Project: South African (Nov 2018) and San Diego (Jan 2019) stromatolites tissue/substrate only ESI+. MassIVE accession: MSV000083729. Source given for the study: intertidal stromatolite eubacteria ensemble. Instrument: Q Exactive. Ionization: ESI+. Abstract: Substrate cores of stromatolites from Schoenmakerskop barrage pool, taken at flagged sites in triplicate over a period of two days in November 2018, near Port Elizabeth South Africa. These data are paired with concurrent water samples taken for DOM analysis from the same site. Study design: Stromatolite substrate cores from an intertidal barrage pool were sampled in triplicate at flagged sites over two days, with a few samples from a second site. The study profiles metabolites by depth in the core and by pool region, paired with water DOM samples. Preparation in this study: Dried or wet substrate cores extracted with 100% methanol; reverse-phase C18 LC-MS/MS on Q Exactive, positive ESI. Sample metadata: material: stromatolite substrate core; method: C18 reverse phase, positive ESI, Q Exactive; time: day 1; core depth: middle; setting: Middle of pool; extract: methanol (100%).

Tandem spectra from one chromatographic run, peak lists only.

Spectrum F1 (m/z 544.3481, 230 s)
m/z	Abund
236.1492	100
544.3480	56
512.3214	44
494.3087	9
144.1016	8
81.8819	4
526.3347	4
454.9557	3
277.1785	3
87.8881	3

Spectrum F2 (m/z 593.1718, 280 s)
m/z	Abund
593.1716	100
505.1570	40
533.1511	40
477.1609	36
121.0287	27
506.1646	22
415.1085	21
478.1695	14
561.1424	13
385.1342	13

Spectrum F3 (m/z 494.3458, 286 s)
m/z	Abund
407.2772	100
494.3457	50
391.2823	22
174.1496	1

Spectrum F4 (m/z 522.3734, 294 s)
m/z	Abund
184.0735	100
522.3792	52
86.0966	10
236.1494	9
125.0000	5
144.1019	3
504.3608	2
100.1123	2
81.0700	2
237.2219	2

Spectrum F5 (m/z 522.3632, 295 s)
m/z	Abund
184.0734	100
236.1495	14
86.0966	9
124.9999	5
504.3658	3
144.1021	2
104.1069	2
237.2214	1

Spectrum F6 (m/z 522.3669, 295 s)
m/z	Abund
184.0734	100
236.1494	31
86.0966	9
504.3671	7
125.0001	4
144.1019	3
435.3001	2
100.1120	2
104.1070	1

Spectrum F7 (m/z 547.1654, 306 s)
m/z	Abund
547.1646	100
519.1705	93
491.1754	46
398.1420	20
397.1343	16
490.1666	8
396.1257	4
518.1624	3
502.1663	3
489.1579	3

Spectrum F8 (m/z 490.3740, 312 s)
m/z	Abund
490.3774	100
252.1446	69
472.3628	40
118.0863	23
100.0757	6
428.3698	6
293.2870	4
84.0810	4
315.2320	4
81.9908	4

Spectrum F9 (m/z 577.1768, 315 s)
m/z	Abund
534.1572	100
577.1750	58
549.1805	50
546.1561	20
517.1530	12
518.1617	8
545.1450	8
533.1468	5
157.1621	5
490.1709	4

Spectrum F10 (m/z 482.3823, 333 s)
m/z	Abund
395.3132	100
482.3817	34
379.3185	31
341.3053	2
87.9773	2

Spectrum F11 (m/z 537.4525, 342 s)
m/z	Abund
537.4500	100
519.2735	15
421.2400	6
450.3266	4
512.4073	3
256.7770	3
173.2236	3
83.9026	3

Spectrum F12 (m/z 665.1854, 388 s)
m/z	Abund
583.2605	100
665.1873	39
585.2685	10
337.0982	5
166.9430	5
316.3660	4
95.0492	4
305.8112	4

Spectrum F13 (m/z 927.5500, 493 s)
m/z	Abund
571.2191	100
649.2517	53
589.2318	21
631.2382	14
529.2073	12
617.2236	12
588.2196	7
571.1299	6
634.2195	5
224.7440	5

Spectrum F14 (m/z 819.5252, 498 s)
m/z	Abund
819.5221	100
347.2195	49
256.0453	15
510.4870	9
228.0501	6
319.2241	6
565.2938	5
95.0399	4

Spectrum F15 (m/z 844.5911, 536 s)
m/z	Abund
723.5171	100
347.2196	58
757.5233	25
727.5109	17
699.5156	13
844.5918	10
459.2717	7
441.2612	6
140.0683	6
387.2507	6

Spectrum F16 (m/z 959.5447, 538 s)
m/z	Abund
639.2301	100
607.2040	63
589.1942	25
681.2388	21
444.2105	21
621.2175	16
563.2177	11
649.2297	11
535.2175	8
402.2007	7

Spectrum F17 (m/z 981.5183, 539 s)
m/z	Abund
567.1854	100
671.1952	45
703.2217	30
589.1945	23
621.2231	13
661.2101	9
629.1857	9
585.1940	9
545.2020	7
611.1747	6

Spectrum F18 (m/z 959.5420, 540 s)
m/z	Abund
639.2305	100
607.2034	66
589.1935	38
621.2193	22
681.2430	22
444.2130	21
563.2138	15
579.2082	9
507.2220	6
545.2047	5

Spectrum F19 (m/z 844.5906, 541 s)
m/z	Abund
723.5175	100
347.2202	45
757.5283	24
441.2603	12
727.5115	12
459.2749	10
844.5925	10
699.5156	8
542.8675	6
438.2224	5

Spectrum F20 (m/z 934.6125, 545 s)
m/z	Abund
550.5189	100
568.5280	27
324.3260	26
306.3158	21
244.2273	12
532.5076	9
95.0859	6
726.5552	4
81.0703	4
628.3682	4

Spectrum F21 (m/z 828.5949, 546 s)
m/z	Abund
741.5273	100
347.2195	36
828.6003	13
459.2729	6
587.4283	6
113.0599	5
769.5200	4
184.0733	4
770.4915	3
725.5330	3

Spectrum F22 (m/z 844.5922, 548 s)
m/z	Abund
723.5165	100
741.5256	34
844.5900	28
140.0681	26
757.5172	26
727.5157	21
329.2087	14
705.5068	12
347.2195	11
441.2614	9

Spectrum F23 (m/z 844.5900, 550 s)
m/z	Abund
723.5168	100
844.5908	37
741.5281	28
757.5129	23
727.5153	23
140.0685	21
329.2073	21
647.5172	11
347.2203	10
91.8643	8

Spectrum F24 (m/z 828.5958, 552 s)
m/z	Abund
741.5276	100
347.2193	27
828.5959	19
587.4265	7
459.2705	6
769.5176	6
113.0595	3
85.0285	3
725.5291	3
685.5039	2

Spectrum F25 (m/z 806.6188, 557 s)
m/z	Abund
788.6033	100
236.1495	75
524.3604	26
500.3941	20
482.3843	13
506.3475	12
144.1017	11
285.2425	6
289.2161	5
95.0859	4

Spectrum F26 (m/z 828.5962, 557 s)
m/z	Abund
741.5276	100
828.5994	24
347.2200	20
329.2094	7
769.5222	7
459.2705	6
113.0599	5
184.0742	5
723.5072	3
150.8439	3

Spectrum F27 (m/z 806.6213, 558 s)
m/z	Abund
788.6038	100
236.1495	83
524.3576	25
506.3485	15
500.3965	14
144.1023	12
285.2428	9
482.3838	7
289.2176	5
261.2229	5

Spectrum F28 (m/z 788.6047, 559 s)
m/z	Abund
788.6048	100
236.1493	83
524.3573	34
506.3479	16
500.3951	16
144.1017	14
482.3857	8
701.5669	6
289.2174	6
184.0727	5

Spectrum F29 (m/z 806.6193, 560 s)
m/z	Abund
788.6041	100
236.1494	73
524.3585	31
500.3940	13
506.3473	12
144.1021	12
285.2425	12
482.3830	9
335.2589	5
162.1125	5

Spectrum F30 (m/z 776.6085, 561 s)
m/z	Abund
776.6052	100
236.1498	56
446.3458	30
331.2641	14
144.1022	13
689.4729	12
428.3394	8
514.4193	7
548.3975	7
566.4072	6

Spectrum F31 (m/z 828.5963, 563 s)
m/z	Abund
741.5283	100
828.5957	34
347.2184	13
769.5283	12
725.5277	10
329.2097	10
723.5121	7
459.2708	6
113.0596	5
184.0730	5

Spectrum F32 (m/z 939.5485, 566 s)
m/z	Abund
556.1959	100
629.2242	72
497.1805	19
569.2018	9
661.2511	5
283.3231	4
428.3900	3
91.9366	3
179.1583	3
248.7624	3

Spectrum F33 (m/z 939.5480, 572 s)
m/z	Abund
556.1956	100
629.2246	67
497.1823	16
569.2040	7
524.1678	3
661.2507	2
597.2018	2
587.2155	2
574.2043	2
496.1743	1

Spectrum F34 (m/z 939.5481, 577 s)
m/z	Abund
556.1954	100
629.2247	69
497.1825	18
569.2048	6
661.2501	5
524.1709	3
574.2040	2
557.2052	2
496.1731	2
597.2086	2

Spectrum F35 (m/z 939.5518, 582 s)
m/z	Abund
556.1952	100
629.2247	58
497.1820	13
661.2488	5
771.5013	3
574.2054	3
524.1699	3
939.5629	3
569.2049	2
444.7617	2

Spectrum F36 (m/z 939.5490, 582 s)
m/z	Abund
556.1954	100
629.2240	69
497.1838	12
661.2497	9
569.1999	6
524.1711	2
425.9496	2
448.4326	2
268.0148	2
335.7559	2

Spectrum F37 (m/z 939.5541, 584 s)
m/z	Abund
556.1960	100
629.2228	63
497.1839	10
661.2493	7
569.2039	5
523.0798	4
401.9601	3
386.4118	3
356.0569	3
184.2291	3

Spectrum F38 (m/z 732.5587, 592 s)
m/z	Abund
115.0866	100
732.5646	35
365.3159	32
383.3281	12
607.5407	10
473.3019	9
508.3394	9
347.3055	8
223.0745	5
490.3338	5

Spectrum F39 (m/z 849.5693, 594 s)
m/z	Abund
849.5701	100
347.2189	51
525.3386	10
267.0397	6
786.9465	5
565.2940	5
245.8923	5
176.0589	4

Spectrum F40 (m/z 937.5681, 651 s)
m/z	Abund
617.2614	100
529.2466	15
895.5558	11
585.2329	10
557.2395	8
297.1600	6
589.2590	4
657.2986	4
427.0249	3
256.1569	3

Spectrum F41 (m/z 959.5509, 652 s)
m/z	Abund
545.2162	100
649.2276	62
959.5504	42
681.2520	37
605.2383	19
599.2533	18
563.2275	16
523.2338	14
502.2018	8
589.2057	7

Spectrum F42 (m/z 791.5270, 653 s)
m/z	Abund
791.5275	100
509.2719	20
537.3036	12
429.5086	6
441.8527	5
303.1215	5
357.9901	5
308.8979	5
311.2576	5
528.7097	4

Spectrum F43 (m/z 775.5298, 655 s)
m/z	Abund
775.5337	100
497.3080	24
519.2922	13
341.3226	5
558.2720	4
179.7842	4

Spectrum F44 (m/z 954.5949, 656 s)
m/z	Abund
617.2606	100
529.2498	13
895.5559	12
544.2315	9
589.2631	8
585.2396	7
557.2403	6
297.1614	6
602.2394	4
659.2718	3

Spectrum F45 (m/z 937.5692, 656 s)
m/z	Abund
617.2607	100
529.2488	16
895.5583	13
557.2413	13
544.2316	11
585.2356	10
297.1600	6
589.2641	5
602.2393	5
298.1682	4

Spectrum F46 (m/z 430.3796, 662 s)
m/z	Abund
165.0911	100
430.3808	95
164.0834	47
205.1222	12
136.0885	5
166.0954	4
368.4466	2
109.1010	2
403.6955	2
361.4264	2

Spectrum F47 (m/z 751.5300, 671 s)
m/z	Abund
751.5317	100
497.3098	18
495.2955	10
649.9346	5
103.9366	5

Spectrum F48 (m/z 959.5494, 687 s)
m/z	Abund
621.2324	100
545.2161	55
649.2295	29
927.5236	27
577.2432	25
527.2071	8
696.3442	6
489.1891	6
726.8273	6

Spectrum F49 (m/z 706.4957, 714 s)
m/z	Abund
495.2660	100
607.3912	56
551.3281	55
439.2032	49
663.4538	39
383.1409	23
327.0779	10

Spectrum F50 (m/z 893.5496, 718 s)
m/z	Abund
539.2418	100
615.2410	21
482.1915	10
614.2415	9
893.5482	7
481.1857	4
555.2257	4
602.2958	3
548.5533	2
320.9727	2

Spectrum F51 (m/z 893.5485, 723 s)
m/z	Abund
539.2416	100
615.2419	31
614.2375	13
482.1900	12
481.1880	8
893.5518	8
510.2007	4
555.2227	3
583.2234	2
538.2335	2

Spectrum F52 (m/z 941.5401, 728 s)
m/z	Abund
527.2055	100
581.2394	32
559.2314	20
881.5156	15
941.5371	10
631.2151	9
859.5341	7
663.2453	5
499.2119	4
603.2194	4

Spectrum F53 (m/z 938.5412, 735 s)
m/z	Abund
601.2296	100
525.2136	30
555.1870	18
513.1760	11
660.2457	6
469.1893	5
527.1924	5
586.2043	4
628.2162	4
879.5193	3

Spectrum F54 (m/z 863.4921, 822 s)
m/z	Abund
863.4902	100
583.2513	43
329.0273	21
607.2526	19
270.9864	10
692.5902	7
789.5054	6
628.6374	6
198.9650	6
388.6620	6

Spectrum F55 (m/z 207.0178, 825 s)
m/z	Abund
115.9642	100
133.9747	23
184.0016	13
165.9910	9
116.9719	6
156.9908	5
165.1136	3
148.0869	2
190.0974	2
142.9752	2
